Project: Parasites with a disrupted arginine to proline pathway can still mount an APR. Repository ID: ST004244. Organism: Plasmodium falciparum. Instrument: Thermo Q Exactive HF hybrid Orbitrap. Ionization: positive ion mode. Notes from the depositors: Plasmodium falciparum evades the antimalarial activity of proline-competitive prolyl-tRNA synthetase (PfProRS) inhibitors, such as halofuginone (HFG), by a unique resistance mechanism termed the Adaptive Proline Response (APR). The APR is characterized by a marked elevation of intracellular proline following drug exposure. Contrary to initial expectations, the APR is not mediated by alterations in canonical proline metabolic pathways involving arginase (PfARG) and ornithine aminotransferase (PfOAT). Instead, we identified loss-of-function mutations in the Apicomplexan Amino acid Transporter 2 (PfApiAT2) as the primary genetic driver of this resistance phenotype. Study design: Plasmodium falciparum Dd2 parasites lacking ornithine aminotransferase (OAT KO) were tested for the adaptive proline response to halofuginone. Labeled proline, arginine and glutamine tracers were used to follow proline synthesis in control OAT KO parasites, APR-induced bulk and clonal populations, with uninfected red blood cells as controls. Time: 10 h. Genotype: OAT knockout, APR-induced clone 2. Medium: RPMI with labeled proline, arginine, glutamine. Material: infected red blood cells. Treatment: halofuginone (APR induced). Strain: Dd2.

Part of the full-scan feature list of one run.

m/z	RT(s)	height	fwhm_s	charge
89.107	580	3.2e6	1	-
124.087	580	7.1e5	1	-
229.155	580	7.1e5	5	1
118.086	580	2.2e6	1	-
144.982	580	7.4e5	4	-
118.065	580	4.9e5	2	-
73.078	581	9.7e5	2	-
118.086	581	2.3e6	2	-
167.013	581	1.5e6	3	-
102.128	581	8.6e5	4	-
74.096	582	2.5e6	3	-
172.133	582	7.4e5	4	-
89.107	582	2.8e6	2	-
158.027	582	1.5e6	1	-
73.078	582	8.3e5	3	-
141.000	582	6.2e5	3	-
90.104	582	7.5e5	2	-
130.159	582	6.6e5	2	-
118.071	582	4.4e5	3	-
100.076	583	3.0e6	6	-
124.087	583	7.4e5	3	-
74.096	583	2.6e6	2	-
158.027	583	1.8e6	1	-
89.107	583	2.4e6	3	-
118.065	583	5.3e5	4	-
74.096	583	2.4e6	2	-
197.173	583	4.0e5	2	-
130.159	584	7.3e5	1	-
144.982	584	7.2e5	2	-
90.104	584	6.1e5	2	-
135.098	584	4.0e5	2	-
216.085	584	1.1e6	1	-
124.087	584	7.2e5	2	-
158.027	585	1.6e6	4	-
172.133	585	7.4e5	3	-
141.000	585	5.7e5	2	-
130.159	585	7.1e5	2	-
184.986	585	3.8e5	2	-
125.986	586	2.8e6	1	-
118.086	586	1.9e6	3	-
216.085	586	1.1e6	8	-
90.104	586	4.9e5	2	-
100.076	586	3.0e6	2	-
146.165	586	3.2e5	16	-
74.096	586	2.5e6	4	-
172.133	587	7.2e5	1	-
141.959	587	2.2e6	2	1
144.982	587	1.1e6	1	1
141.000	587	5.9e5	2	-
197.173	587	3.9e5	2	-
159.969	587	1.4e6	1	-
186.981	587	1.2e6	1	1
97.969	587	8.5e5	1	-
140.962	587	8.4e5	1	-
113.964	587	8.3e5	1	-
139.988	587	8.1e5	1	-
140.996	587	7.6e5	1	-
287.888	587	6.4e5	1	-
145.954	587	5.8e5	1	-
181.988	587	5.8e5	1	-
139.963	587	5.5e5	1	-
138.995	587	5.0e5	1	-
195.088	587	4.7e5	17	-
180.990	587	4.6e5	1	-
98.512	587	3.8e5	1	-
289.889	587	3.5e5	1	-
141.983	587	3.4e5	1	-
172.956	587	3.3e5	1	-
161.970	587	3.3e5	1	-
130.159	588	7.5e5	3	-
125.986	588	3.1e6	2	-
147.113	588	1.8e6	7	-
279.093	588	1.2e6	14	-
172.133	588	7.1e5	1	-
100.076	588	2.9e6	3	-
122.072	588	6.6e5	1	-
197.173	588	4.1e5	2	1
90.104	588	3.6e5	3	-
100.076	589	2.6e6	1	-
124.087	589	7.7e5	8	-
144.048	589	4.6e5	1	-
102.128	590	9.0e5	6	-
141.000	590	5.2e5	2	-
74.096	590	2.4e6	1	-
122.072	590	1.4e6	2	-
184.986	590	6.3e5	3	-
144.048	590	5.0e5	1	-
158.027	590	1.7e6	3	-
141.000	590	6.0e5	1	-
167.013	591	1.3e6	2	-
130.159	591	7.3e5	2	-
234.181	591	6.9e5	6	1
122.071	591	2.2e6	2	-
174.160	592	9.9e5	3	-
144.048	592	7.3e5	3	1
72.081	592	2.0e6	1	-
118.086	592	1.7e6	3	-
266.115	592	1.6e6	5	-
84.960	592	1.0e6	6	1
144.982	592	7.6e5	1	-
267.107	592	5.4e5	5	-
167.013	592	1.2e6	8	-
102.128	592	8.6e5	4	-
84.960	593	9.0e5	3	-
118.065	593	5.8e5	5	-
72.081	593	1.8e6	2	-
174.160	593	1.2e6	2	-
74.096	594	2.7e6	3	-
141.959	594	1.9e6	1	-
182.985	594	1.6e6	1	1
124.087	594	7.1e5	2	-
144.982	594	8.2e5	6	-
100.076	595	3.0e6	4	-
197.173	595	4.3e5	8	1
187.225	595	1.3e6	2	-
158.027	596	1.8e6	6	-
141.959	596	1.3e6	2	-
216.085	596	1.1e6	5	-
141.000	596	6.7e5	7	-
184.986	596	3.9e5	1	-
118.086	596	1.7e6	2	-
125.986	596	2.6e6	4	-
174.160	596	1.4e6	5	-
102.128	596	8.1e5	2	-
147.113	596	7.8e5	3	-
118.065	596	5.5e5	6	-
102.128	597	8.4e5	2	-
194.115	597	3.8e5	5	-
203.150	598	1.9e6	6	1
158.027	598	1.6e6	2	-
182.985	599	1.4e6	7	-
141.000	599	6.1e5	1	-
184.986	599	4.4e5	4	-
146.980	599	3.6e5	7	-
102.128	599	7.6e5	1	-
146.980	600	3.9e5	1	-
141.000	600	6.0e5	1	-
188.176	601	1.6e6	9	1
184.986	601	3.3e5	1	-
146.980	601	3.8e5	2	-
167.013	601	1.2e6	4	-
144.982	601	8.7e5	4	-
125.986	602	2.5e6	5	-
124.087	602	7.2e5	9	-
146.165	602	3.3e5	1	-
74.096	602	2.5e6	2	-
141.959	602	2.1e6	1	1
182.985	602	1.8e6	2	-
102.128	602	8.2e5	6	-
144.982	602	8.1e5	2	-
184.986	602	5.8e5	2	1
159.969	602	3.7e5	2	-
118.065	602	5.3e5	3	-
100.076	603	2.9e6	1	-
231.116	603	7.9e5	83	-
194.115	603	4.4e5	1	-
74.096	603	2.4e6	3	-
130.159	603	7.6e5	11	-
146.980	603	3.5e5	4	-
197.173	604	4.2e5	7	1
100.076	604	2.9e6	2	-
182.985	604	9.8e5	4	-
141.000	605	6.7e5	3	-
72.081	605	7.7e5	2	-
194.115	605	4.5e5	3	-
158.027	606	1.8e6	12	-
141.000	606	6.5e5	5	-
118.065	606	5.6e5	1	-
141.959	606	1.1e6	6	-
147.113	606	3.3e5	2	-
72.081	606	7.2e5	4	-
100.076	606	2.8e6	1	-
74.096	606	2.6e6	6	1
125.986	607	2.3e6	2	-
197.173	607	4.0e5	3	-
102.128	607	8.6e5	3	-
125.986	608	2.4e6	3	-
118.086	608	1.7e6	5	-
194.115	608	5.8e5	9	-
118.065	608	5.5e5	8	-
194.154	608	3.2e5	3	-
100.076	608	3.1e6	2	-
167.013	609	9.5e5	1	-
141.959	609	9.2e5	1	-
118.086	610	1.6e6	8	-
159.969	610	3.3e5	2	-
167.013	610	1.0e6	2	-
72.081	610	5.2e5	2	-
197.173	610	4.0e5	4	-
141.959	611	2.2e6	2	1
182.985	611	2.0e6	2	1
144.982	611	9.6e5	2	-
159.969	611	4.1e5	2	-
74.096	611	2.5e6	6	-
130.159	611	7.6e5	2	-
172.133	612	8.6e5	28	-
144.982	612	8.2e5	1	-
72.081	612	5.0e5	5	-
141.959	612	1.2e6	1	-
187.225	612	1.2e6	1	-
